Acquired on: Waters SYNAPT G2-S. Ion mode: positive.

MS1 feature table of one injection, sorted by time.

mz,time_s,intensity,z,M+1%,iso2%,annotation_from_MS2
129.015,34,1.3e4,-,-,-,
144.993,34,6.0e3,-,-,-,
164.921,37,2.8e4,-,-,-,
171.096,37,6.0e3,-,-,-,
144.102,42,2.2e6,1,6,-,
114.067,42,2.4e5,-,-,-,
160.097,42,1.5e5,-,-,-,
365.105,42,2.6e4,-,-,-,
118.087,42,1.5e4,1,8,-,
166.084,42,1.5e4,-,-,-,
182.058,42,9.2e3,-,-,-,
103.039,42,2.5e3,-,-,-,
212.103,46,3.3e4,-,-,-,
124.087,46,1.0e4,-,-,-,
156.077,46,8.9e3,-,-,-,
300.846,46,5.4e3,-,-,-,
110.072,46,4.1e3,-,-,-,
314.085,46,3.9e3,-,-,-,
185.042,46,3.5e3,-,-,-,
278.862,46,2.8e3,-,-,-,
187.058,46,2.7e3,-,-,-,
127.051,46,2.7e3,-,-,-,
153.066,51,1.2e4,-,-,-,
144.066,51,1.0e4,-,-,-,
217.130,51,3.9e3,-,-,-,
112.051,51,3.4e3,-,-,-,
154.062,51,2.5e3,-,-,-,
142.939,51,2.3e3,-,-,-,
204.123,54,3.7e4,1,9,-,
142.087,54,1.5e4,-,-,-,
236.998,54,1.4e4,1,10,-,
137.046,54,1.2e4,-,-,-,
150.078,54,5.9e3,-,-,-,
328.953,54,5.0e3,-,-,-,
152.009,54,4.5e3,-,-,-,
217.155,54,3.8e3,-,-,-,
230.990,54,3.2e3,-,-,-,
215.016,59,1.2e5,1,6,1,
367.150,59,3.5e4,1,16,4,
393.983,59,1.8e4,1,16,-,
423.008,59,1.1e4,1,13,-,
201.956,59,1.1e4,-,-,-,
153.041,59,8.3e3,-,-,-,
130.050,59,4.8e3,-,-,-,
247.108,59,3.8e3,-,-,-,
148.040,59,3.8e3,-,-,-,
415.964,59,3.6e3,-,-,-,
389.131,59,3.3e3,1,26,-,
437.972,59,3.3e3,-,-,-,
230.012,59,2.5e3,-,-,-,
328.949,59,2.5e3,-,-,-,
229.155,63,2.2e5,1,10,1,
262.129,63,1.3e4,1,9,-,
139.003,63,9.4e3,-,-,-,
248.150,63,4.8e3,-,-,-,
384.115,63,3.8e3,-,-,-,
230.186,63,3.6e3,-,-,-,
240.109,63,3.4e3,-,-,-,
353.084,63,3.1e3,-,-,-,
231.146,63,2.9e3,-,-,-,
184.059,63,2.9e3,-,-,-,
157.014,63,2.5e3,-,-,-,
160.109,66,4.6e4,-,-,-,
146.082,66,1.8e4,-,-,-,
344.059,66,1.6e4,1,13,-,
136.076,66,1.5e4,-,-,-,
119.050,66,8.6e3,-,-,-,
165.055,66,8.4e3,-,-,-,
123.045,66,8.2e3,-,-,-,
182.081,66,6.9e3,-,-,-,
247.129,66,6.7e3,1,14,-,
235.120,66,5.8e3,-,-,-,
147.045,66,5.5e3,-,-,-,
215.139,66,4.8e3,1,12,-,
101.060,66,4.4e3,-,-,-,
252.073,66,3.9e3,1,14,-,
100.076,66,3.4e3,-,-,-,
383.095,66,3.3e3,-,-,-,
212.054,66,3.0e3,-,-,-,
241.155,71,4.9e4,1,12,1,
216.033,71,1.4e4,-,-,-,
262.038,71,1.4e4,-,-,-,
284.020,71,1.1e4,-,-,-,
231.084,71,7.1e3,-,-,-,
204.063,71,5.5e3,-,-,-,
290.160,71,5.2e3,1,18,-,
367.063,71,3.3e3,-,-,-,
170.093,79,1.9e4,-,-,-,
136.062,79,7.9e3,-,-,-,
268.104,79,5.7e3,1,28,-,C10H14N5O4+
300.108,79,5.4e3,-,-,-,
245.161,79,2.8e3,-,-,-,
136.932,79,2.6e3,-,-,-,
174.124,82,7.2e4,1,8,1,
326.087,82,3.7e4,-,-,-,
136.040,82,1.6e4,-,-,-,
150.056,82,6.8e3,-,-,-,
348.069,82,6.5e3,-,-,-,
175.048,82,2.9e3,-,-,-,
153.066,87,1.1e5,1,8,-,
